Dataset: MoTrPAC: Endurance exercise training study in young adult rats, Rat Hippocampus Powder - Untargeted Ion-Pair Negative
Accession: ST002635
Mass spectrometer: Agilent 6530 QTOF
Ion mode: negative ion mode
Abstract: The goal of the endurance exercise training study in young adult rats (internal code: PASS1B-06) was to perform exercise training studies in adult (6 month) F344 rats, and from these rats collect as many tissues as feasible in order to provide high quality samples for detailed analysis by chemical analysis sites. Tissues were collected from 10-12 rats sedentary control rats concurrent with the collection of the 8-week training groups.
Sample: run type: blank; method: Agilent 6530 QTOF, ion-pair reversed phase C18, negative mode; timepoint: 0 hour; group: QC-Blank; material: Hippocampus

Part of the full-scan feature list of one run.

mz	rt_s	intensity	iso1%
217.003	729	4.0e3	-
538.998	729	2.9e3	-
498.985	729	2.3e3	-
219.978	729	2.2e3	-
580.988	730	2.2e3	-
374.992	731	3.3e3	-
456.996	731	2.5e3	-
225.926	733	3.9e3	-
430.328	737	2.4e3	27
414.261	749	6.0e3	38
231.943	780	3.3e3	-
428.277	781	2.3e3	-
472.004	783	2.6e3	-
645.023	783	2.1e3	-
469.028	784	3.1e3	-
401.338	785	2.8e3	34
703.044	786	2.3e3	-
519.023	787	2.2e3	-
390.001	788	2.3e3	-
581.025	788	2.1e3	-
623.037	788	2.1e3	-
551.029	789	3.1e3	-
573.023	789	2.1e3	-
356.171	790	9.0e3	18
511.022	790	2.3e3	-
293.175	791	8.6e3	28
378.154	791	6.0e3	-
375.178	791	3.6e3	-
631.034	791	2.7e3	-
597.030	791	2.6e3	-
693.032	791	2.5e3	-
727.039	791	2.3e3	-
651.026	791	2.3e3	-
607.026	791	2.3e3	-
569.025	793	2.5e3	-
621.036	793	2.4e3	-
661.042	793	2.3e3	-
687.030	793	2.2e3	-
555.016	795	2.7e3	46
727.030	795	2.6e3	-
559.024	795	2.1e3	-
603.029	796	2.2e3	-
593.026	797	2.5e3	51
633.035	798	3.2e3	51
647.032	798	3.1e3	-
511.017	798	2.6e3	-
599.027	798	2.2e3	-
146.966	799	1.0e4	-
681.029	799	2.6e3	-
729.044	799	2.5e3	-
613.027	799	2.5e3	56
605.023	799	2.4e3	59
609.028	799	2.4e3	-
587.024	800	3.2e3	41
673.034	800	3.2e3	-
651.036	800	3.1e3	44
601.028	800	3.1e3	-
737.042	800	2.9e3	-
775.043	800	2.8e3	50
727.042	800	2.8e3	-
549.019	800	2.7e3	-
595.026	800	2.5e3	-
611.032	800	2.5e3	-
537.020	800	2.1e3	-
677.035	801	3.0e3	-
645.029	801	2.8e3	53
703.040	801	2.8e3	-
627.029	801	2.8e3	49
713.036	801	2.8e3	-
663.032	801	2.7e3	-
649.028	801	2.7e3	-
625.030	801	2.7e3	-
821.044	801	2.7e3	-
617.023	801	2.5e3	-
581.023	801	2.5e3	46
585.020	801	2.5e3	-
671.036	801	2.5e3	-
643.032	801	2.4e3	-
623.031	801	2.3e3	-
803.046	801	2.3e3	59
567.019	801	2.2e3	-
781.047	801	2.1e3	-
679.036	802	3.3e3	-
697.037	802	3.2e3	-
707.036	802	3.0e3	-
787.045	802	2.8e3	60
657.035	802	2.7e3	57
667.032	802	2.7e3	-
641.031	802	2.6e3	-
729.035	802	2.4e3	-
599.019	802	2.4e3	47
545.020	802	2.2e3	-
141.017	802	2.2e3	-
579.029	802	2.1e3	-
669.030	803	3.3e3	-
769.045	803	3.0e3	-
759.036	803	2.9e3	-
693.036	803	2.8e3	-
803.039	803	2.8e3	-
591.024	803	2.2e3	-
